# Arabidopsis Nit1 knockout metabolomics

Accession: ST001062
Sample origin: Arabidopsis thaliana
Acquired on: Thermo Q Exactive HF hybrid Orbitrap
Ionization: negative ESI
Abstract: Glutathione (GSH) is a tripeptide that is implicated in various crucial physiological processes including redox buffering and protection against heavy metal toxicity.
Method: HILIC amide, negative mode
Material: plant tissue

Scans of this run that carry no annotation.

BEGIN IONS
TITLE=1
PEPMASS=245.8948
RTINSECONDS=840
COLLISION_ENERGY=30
245.8951 415
199.9014 407
61.9871 999
END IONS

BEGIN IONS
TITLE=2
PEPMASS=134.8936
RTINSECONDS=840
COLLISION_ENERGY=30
134.8937 999
126.1776 15
114.4036 16
112.8274 16
99.9248 18
90.6898 16
71.2207 17
67.1222 17
52.7855 18
52.5681 15
END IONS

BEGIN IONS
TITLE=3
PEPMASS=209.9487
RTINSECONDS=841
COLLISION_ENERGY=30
209.9488 709
61.9871 999
END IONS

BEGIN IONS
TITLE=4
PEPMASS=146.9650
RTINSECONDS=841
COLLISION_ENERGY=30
61.9871 999
END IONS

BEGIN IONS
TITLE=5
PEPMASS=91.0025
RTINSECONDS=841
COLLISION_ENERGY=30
73.3514 999
63.9020 947
END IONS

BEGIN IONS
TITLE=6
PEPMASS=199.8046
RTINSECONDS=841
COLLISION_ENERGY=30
199.8047 999
164.8353 470
162.8383 543
114.9332 64
61.9871 205
END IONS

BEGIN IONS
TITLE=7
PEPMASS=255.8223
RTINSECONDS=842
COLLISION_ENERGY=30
255.8223 55
219.8453 999
213.8030 38
END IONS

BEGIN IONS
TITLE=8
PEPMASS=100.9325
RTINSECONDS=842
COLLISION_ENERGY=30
100.9324 999
73.0284 34
59.0126 41
END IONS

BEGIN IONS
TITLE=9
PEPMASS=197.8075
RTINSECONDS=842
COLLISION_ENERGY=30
197.8075 999
162.8383 795
160.8413 319
61.9871 198
END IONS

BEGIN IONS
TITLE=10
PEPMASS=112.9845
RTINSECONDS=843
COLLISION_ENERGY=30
66.5624 960
52.0022 999
END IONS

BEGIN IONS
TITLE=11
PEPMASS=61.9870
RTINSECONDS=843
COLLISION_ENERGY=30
61.9871 999
END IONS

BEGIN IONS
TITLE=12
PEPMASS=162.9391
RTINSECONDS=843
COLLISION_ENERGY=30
116.9197 148
61.9870 999
END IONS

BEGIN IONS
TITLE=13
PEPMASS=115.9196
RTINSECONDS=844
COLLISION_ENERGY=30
115.9192 999
51.2879 172
END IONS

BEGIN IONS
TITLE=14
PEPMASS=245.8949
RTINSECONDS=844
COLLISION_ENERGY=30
245.8951 409
199.9014 397
61.9871 999
END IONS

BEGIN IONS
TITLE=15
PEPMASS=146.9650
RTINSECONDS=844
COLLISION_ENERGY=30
61.9871 999
END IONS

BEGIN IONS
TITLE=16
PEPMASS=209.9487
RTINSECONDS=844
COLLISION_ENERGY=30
209.9489 707
61.9871 999
END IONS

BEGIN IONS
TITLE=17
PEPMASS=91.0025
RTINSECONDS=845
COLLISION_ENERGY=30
59.6797 999
END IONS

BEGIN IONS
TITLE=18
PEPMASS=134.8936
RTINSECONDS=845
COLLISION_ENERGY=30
134.8937 999
99.8698 16
84.0814 16
END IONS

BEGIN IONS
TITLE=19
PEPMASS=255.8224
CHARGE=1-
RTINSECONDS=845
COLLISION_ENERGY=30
255.8218 58
219.8453 999
END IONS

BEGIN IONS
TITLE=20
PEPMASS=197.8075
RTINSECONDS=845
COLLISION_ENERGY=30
197.8076 999
162.8384 874
160.8413 326
61.9871 222
END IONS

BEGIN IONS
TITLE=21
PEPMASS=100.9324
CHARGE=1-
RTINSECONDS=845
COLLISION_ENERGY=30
100.9324 999
87.8664 23
73.0281 29
70.1035 23
59.0125 21
53.9642 21
END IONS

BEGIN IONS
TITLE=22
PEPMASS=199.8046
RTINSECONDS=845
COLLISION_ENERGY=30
199.8047 999
164.8354 512
162.8384 558
114.9329 71
111.0790 18
64.0575 18
61.9871 223
END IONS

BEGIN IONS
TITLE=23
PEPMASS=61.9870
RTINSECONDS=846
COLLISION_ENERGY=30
61.9870 999
END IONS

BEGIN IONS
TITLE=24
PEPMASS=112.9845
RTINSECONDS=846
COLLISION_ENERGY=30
98.5718 999
51.3136 756
END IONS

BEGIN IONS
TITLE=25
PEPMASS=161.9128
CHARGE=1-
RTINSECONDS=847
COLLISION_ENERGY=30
161.9130 295
115.9197 999
61.9870 39
END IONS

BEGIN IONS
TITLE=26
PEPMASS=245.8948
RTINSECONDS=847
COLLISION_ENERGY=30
245.8950 405
199.9013 397
61.9871 999
END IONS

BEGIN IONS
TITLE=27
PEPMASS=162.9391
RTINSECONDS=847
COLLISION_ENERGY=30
116.9199 159
61.9871 999
END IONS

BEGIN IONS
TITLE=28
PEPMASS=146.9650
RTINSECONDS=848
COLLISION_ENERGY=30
61.9871 999
END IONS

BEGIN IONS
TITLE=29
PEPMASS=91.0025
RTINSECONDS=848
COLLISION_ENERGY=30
86.8674 999
73.9509 751
60.0395 744
END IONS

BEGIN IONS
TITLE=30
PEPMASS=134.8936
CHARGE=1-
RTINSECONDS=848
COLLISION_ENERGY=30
134.8937 999
124.9192 11
89.8988 10
END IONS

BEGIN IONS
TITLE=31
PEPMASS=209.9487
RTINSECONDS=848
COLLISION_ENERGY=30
209.9489 811
61.9870 999
END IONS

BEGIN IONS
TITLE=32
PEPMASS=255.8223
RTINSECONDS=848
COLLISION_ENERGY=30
255.8226 57
219.8453 999
END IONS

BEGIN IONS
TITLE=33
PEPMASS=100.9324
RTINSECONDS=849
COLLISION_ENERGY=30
100.9325 999
73.0284 45
59.0126 24
50.0716 23
END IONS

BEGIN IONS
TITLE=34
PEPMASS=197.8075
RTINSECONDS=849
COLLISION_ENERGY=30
197.8075 999
162.8383 941
160.8414 340
61.9871 191
END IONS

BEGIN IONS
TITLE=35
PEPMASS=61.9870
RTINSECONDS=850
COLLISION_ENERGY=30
61.9870 999
END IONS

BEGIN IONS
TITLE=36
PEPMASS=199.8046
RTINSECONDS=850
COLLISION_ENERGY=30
199.8047 999
164.8355 587
162.8384 672
114.9331 103
61.9870 180
END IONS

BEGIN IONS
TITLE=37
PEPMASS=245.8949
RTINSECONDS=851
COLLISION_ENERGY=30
245.8950 420
199.9013 398
61.9871 999
END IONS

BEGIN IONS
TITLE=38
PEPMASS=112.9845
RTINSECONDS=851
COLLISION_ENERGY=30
82.8312 726
68.9942 999
51.0279 833
END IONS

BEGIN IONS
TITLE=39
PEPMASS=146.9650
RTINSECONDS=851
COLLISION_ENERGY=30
61.9871 999
END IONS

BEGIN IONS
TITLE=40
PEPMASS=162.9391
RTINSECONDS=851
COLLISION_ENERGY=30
116.9197 153
61.9871 999
END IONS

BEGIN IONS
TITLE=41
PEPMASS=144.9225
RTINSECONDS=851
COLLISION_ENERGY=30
115.9195 999
88.5883 209
72.2030 197
53.7406 181
53.4024 172
53.1769 165
50.3129 201
END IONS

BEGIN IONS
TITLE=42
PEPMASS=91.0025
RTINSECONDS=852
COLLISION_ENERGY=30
65.4177 999
50.1779 861
END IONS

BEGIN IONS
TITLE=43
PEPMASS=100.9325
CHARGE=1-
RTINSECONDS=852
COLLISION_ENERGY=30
100.9324 999
73.0281 26
59.0128 20
END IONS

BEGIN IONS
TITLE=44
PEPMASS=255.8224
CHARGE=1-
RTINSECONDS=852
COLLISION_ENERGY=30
255.8224 44
219.8453 999
END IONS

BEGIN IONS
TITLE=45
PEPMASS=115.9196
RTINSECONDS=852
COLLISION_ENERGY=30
115.9197 999
108.0219 119
99.9253 127
END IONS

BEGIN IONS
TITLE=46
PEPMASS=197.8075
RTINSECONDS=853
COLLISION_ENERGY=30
197.8077 999
162.8383 887
160.8414 315
61.9871 235
END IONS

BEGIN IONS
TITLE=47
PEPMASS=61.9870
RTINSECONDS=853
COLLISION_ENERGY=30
61.9871 999
END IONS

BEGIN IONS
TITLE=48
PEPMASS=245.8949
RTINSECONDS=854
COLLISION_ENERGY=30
245.8950 402
199.9014 394
61.9871 999
END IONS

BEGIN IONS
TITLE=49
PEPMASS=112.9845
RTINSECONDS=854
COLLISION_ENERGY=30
102.0339 594
98.6008 750
82.9101 596
80.5844 664
75.3969 563
68.9946 999
END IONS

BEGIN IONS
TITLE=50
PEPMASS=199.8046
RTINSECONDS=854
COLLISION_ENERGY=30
199.8047 999
164.8354 519
162.8384 562
114.9329 84
61.9871 186
END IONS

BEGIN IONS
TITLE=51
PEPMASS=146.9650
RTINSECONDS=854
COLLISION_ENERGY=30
61.9871 999
END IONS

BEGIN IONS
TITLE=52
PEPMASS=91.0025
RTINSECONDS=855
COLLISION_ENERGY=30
87.7663 999
58.8018 909
END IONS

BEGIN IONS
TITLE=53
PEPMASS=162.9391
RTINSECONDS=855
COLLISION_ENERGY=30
116.9198 162
61.9871 999
END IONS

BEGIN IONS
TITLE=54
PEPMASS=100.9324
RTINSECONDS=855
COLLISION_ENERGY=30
100.9325 999
59.0126 23
END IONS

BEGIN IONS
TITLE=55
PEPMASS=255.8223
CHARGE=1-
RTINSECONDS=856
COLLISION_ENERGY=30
255.8226 45
219.8453 999
END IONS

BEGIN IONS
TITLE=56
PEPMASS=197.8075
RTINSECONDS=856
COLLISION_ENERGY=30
197.8076 999
162.8384 933
160.8414 344
61.9871 121
END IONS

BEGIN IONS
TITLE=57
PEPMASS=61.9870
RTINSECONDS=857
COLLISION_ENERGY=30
61.9870 999
END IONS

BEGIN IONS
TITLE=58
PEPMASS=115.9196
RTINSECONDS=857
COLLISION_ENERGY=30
115.9197 999
98.9239 102
89.0132 127
END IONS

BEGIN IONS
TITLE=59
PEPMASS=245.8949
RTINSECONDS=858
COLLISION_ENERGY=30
245.8950 455
199.9014 452
61.9870 999
END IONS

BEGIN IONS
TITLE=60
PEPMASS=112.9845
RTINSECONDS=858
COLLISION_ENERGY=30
87.2092 952
68.6544 876
63.3190 973
56.9736 999
END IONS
